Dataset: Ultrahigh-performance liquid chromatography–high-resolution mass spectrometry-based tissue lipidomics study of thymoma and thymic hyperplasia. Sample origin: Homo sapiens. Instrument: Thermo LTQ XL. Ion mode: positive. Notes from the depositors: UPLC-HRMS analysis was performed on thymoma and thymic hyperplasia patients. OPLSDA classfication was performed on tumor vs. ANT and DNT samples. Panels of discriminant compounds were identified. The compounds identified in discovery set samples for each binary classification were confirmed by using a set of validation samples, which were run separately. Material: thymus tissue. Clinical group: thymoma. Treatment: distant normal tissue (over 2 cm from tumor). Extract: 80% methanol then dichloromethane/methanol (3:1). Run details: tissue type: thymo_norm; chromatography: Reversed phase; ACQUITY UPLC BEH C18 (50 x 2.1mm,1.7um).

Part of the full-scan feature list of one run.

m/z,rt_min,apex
280.248,0.74,3.5e4
115.122,0.74,2.4e4
324.274,0.74,2.2e4
362.152,0.74,2.1e4
294.206,0.74,1.8e4
196.893,0.74,8.2e3
314.128,0.75,4.4e4
350.164,0.75,3.7e4
632.170,0.75,3.1e4
572.730,0.75,2.5e4
707.238,0.75,2.2e4
332.119,0.75,2.0e4
235.180,0.75,1.6e4
137.045,0.75,1.4e4
344.227,0.75,1.4e4
533.201,0.75,1.2e4
442.257,0.75,1.2e4
399.160,0.77,4.6e4
258.279,0.77,4.3e4
343.331,0.77,4.0e4
684.162,0.77,3.1e4
280.263,0.77,2.6e4
137.045,0.77,2.5e4
518.322,0.77,2.3e4
174.160,0.77,1.5e4
158.964,0.77,1.5e4
494.682,0.77,1.5e4
1053.412,0.77,1.5e4
314.342,0.77,1.4e4
636.397,0.77,1.2e4
810.307,0.77,1.1e4
250.956,0.77,1.0e4
341.315,0.78,7.3e4
576.409,0.78,5.8e4
638.328,0.78,2.5e4
546.280,0.78,2.4e4
814.336,0.78,1.8e4
553.312,0.78,1.0e4
680.422,0.78,9.7e3
428.336,0.80,6.5e4
472.362,0.80,3.9e4
449.286,0.80,3.6e4
493.312,0.80,3.4e4
522.281,0.80,2.8e4
391.107,0.80,2.7e4
815.321,0.80,2.3e4
497.191,0.80,2.2e4
509.286,0.80,2.0e4
490.201,0.80,1.9e4
484.383,0.80,1.5e4
624.242,0.80,9.3e3
886.338,0.81,8.2e4
548.273,0.81,4.5e4
384.310,0.81,4.3e4
405.260,0.81,3.4e4
390.110,0.81,3.1e4
1051.575,0.81,3.1e4
468.307,0.81,3.0e4
506.346,0.81,3.0e4
483.270,0.81,2.2e4
619.162,0.81,1.8e4
774.259,0.81,1.8e4
396.331,0.81,1.8e4
1076.455,0.81,1.7e4
440.357,0.81,1.6e4
352.305,0.81,1.3e4
1117.461,0.83,4.6e4
888.352,0.83,3.5e4
566.320,0.83,3.0e4
489.194,0.83,2.8e4
1159.504,0.83,2.6e4
540.247,0.83,2.5e4
572.254,0.83,2.3e4
962.572,0.83,2.3e4
1025.556,0.83,2.0e4
444.681,0.83,2.0e4
889.355,0.83,1.9e4
650.135,0.83,1.7e4
547.349,0.83,1.6e4
424.340,0.83,1.3e4
833.288,0.83,1.2e4
542.425,0.83,1.0e4
664.345,0.83,1.0e4
298.274,0.84,4.8e4
503.310,0.84,3.5e4
542.320,0.84,3.2e4
1135.507,0.84,2.5e4
590.424,0.84,2.4e4
634.450,0.84,2.2e4
901.347,0.84,2.0e4
429.117,0.84,1.9e4
577.212,0.84,1.7e4
834.611,0.84,1.6e4
623.235,0.84,1.5e4
418.388,0.84,1.5e4
678.476,0.84,1.3e4
196.734,0.84,8.7e3
196.813,0.86,4.3e4
125.574,0.86,2.4e4
1093.462,0.86,2.1e4
